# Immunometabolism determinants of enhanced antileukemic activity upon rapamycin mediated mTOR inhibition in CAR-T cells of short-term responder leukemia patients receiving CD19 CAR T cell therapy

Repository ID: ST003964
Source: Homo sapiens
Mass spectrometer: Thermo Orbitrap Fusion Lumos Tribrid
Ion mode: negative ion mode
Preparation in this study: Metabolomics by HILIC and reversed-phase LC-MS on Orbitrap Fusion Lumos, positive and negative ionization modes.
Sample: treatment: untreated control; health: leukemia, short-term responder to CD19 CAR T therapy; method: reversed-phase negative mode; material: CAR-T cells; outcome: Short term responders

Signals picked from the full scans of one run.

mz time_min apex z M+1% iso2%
454.9954 13.95 4.3e5 - - -
538.9954 13.95 3.1e5 - - -
631.0201 13.95 2.7e5 - - -
611.0137 13.95 2.6e5 - - -
585.0371 13.95 2.4e5 - - -
699.0275 13.95 2.0e5 - - -
494.9889 13.96 2.5e5 - - -
613.0111 13.96 2.2e5 - - -
518.9890 13.96 2.6e5 - - -
625.0299 13.96 2.4e5 - - -
567.0073 13.97 4.3e5 - - -
333.9262 13.97 3.1e5 - - -
597.0556 13.97 2.2e5 - - -
378.9821 13.97 2.2e5 - - -
486.9826 13.97 1.8e5 - - -
331.9291 13.99 3.6e5 - - -
573.0368 13.99 3.5e5 - - -
615.0079 13.99 2.7e5 - - -
426.9830 13.99 2.6e5 - - -
649.0311 13.99 2.5e5 - - -
516.9921 13.99 2.4e5 - - -
178.9934 13.99 1.8e5 - - -
491.0520 13.99 1.7e5 - - -
325.2386 13.99 4.5e5 - - -
561.0173 13.99 4.5e5 - - -
645.0365 13.99 2.6e5 - - -
528.9918 13.99 2.5e5 - - -
595.0012 13.99 2.4e5 - - -
623.0139 13.99 2.2e5 - - -
547.0013 14.00 4.4e5 - - -
535.0013 14.00 4.1e5 - - -
551.0144 14.00 3.7e5 - - -
665.0422 14.00 3.1e5 - - -
593.0239 14.00 2.9e5 - - -
559.0014 14.00 2.9e5 - - -
562.9947 14.00 2.6e5 - - -
550.9951 14.00 2.6e5 - - -
605.0435 14.00 2.3e5 - - -
575.0337 14.01 3.8e5 - - -
589.0111 14.01 2.7e5 - - -
593.0045 14.01 2.5e5 - - -
701.0235 14.01 2.4e5 - - -
625.0501 14.01 2.4e5 - - -
647.0513 14.01 2.3e5 - - -
711.0275 14.01 2.2e5 - - -
520.9853 14.01 1.9e5 - - -
277.0093 14.01 1.8e5 - - -
271.2277 14.02 5.8e5 - - -
591.0273 14.02 3.5e5 - - -
577.0492 14.02 2.3e5 - - -
277.1443 14.03 2.5e5 - - -
675.0461 14.03 2.4e5 - - -
206.9883 14.03 1.9e5 - - -
579.0075 14.04 3.5e5 - - -
595.0400 14.04 2.7e5 - - -
283.1913 14.05 3.3e5 - - -
647.0147 14.05 2.7e5 - - -
265.0101 14.05 1.8e5 - - -
257.0029 14.06 1.9e5 - - -
699.0279 14.06 1.8e5 - - -
245.1030 14.06 1.8e5 - - -
533.0238 14.07 4.3e5 - - -
599.0139 14.07 3.7e5 - - -
583.0012 14.07 3.2e5 - - -
568.2656 14.07 2.7e5 - - -
438.9826 14.07 2.0e5 - - -
285.2070 14.08 7.1e5 - - -
519.0080 14.08 4.4e5 - - -
306.9824 14.08 2.2e5 - - -
245.0032 14.08 2.0e5 - - -
683.0327 14.09 3.1e5 - - -
583.0204 14.09 3.0e5 - - -
299.2229 14.09 2.7e5 - - -
635.0142 14.09 2.4e5 - - -
118.9269 14.10 3.4e5 - - -
571.0206 14.11 3.9e5 - - -
697.0476 14.11 2.7e5 - - -
611.0138 14.11 2.4e5 - - -
595.0012 14.11 1.9e5 - - -
609.0173 14.12 2.6e5 - - -
572.9979 14.13 2.5e5 - - -
623.0336 14.13 2.6e5 - - -
540.9919 14.13 2.5e5 - - -
414.9826 14.13 2.1e5 - - -
508.9853 14.13 2.0e5 - - -
569.0431 14.13 1.7e5 - - -
693.0364 14.15 3.0e5 - - -
577.0494 14.15 2.1e5 - - -
340.9852 14.15 1.7e5 - - -
342.9830 14.15 1.7e5 - - -
663.0259 14.16 2.1e5 - - -
850.5598 14.16 2.1e5 - - -
579.0646 14.16 2.0e5 - - -
278.9875 14.16 2.0e5 - - -
584.9974 14.17 2.4e5 - - -
641.0236 14.17 2.3e5 - - -
564.9912 14.17 2.3e5 - - -
657.0562 14.17 1.6e5 - - -
269.2121 14.18 2.7e5 - - -
270.9813 14.18 1.8e5 - - -
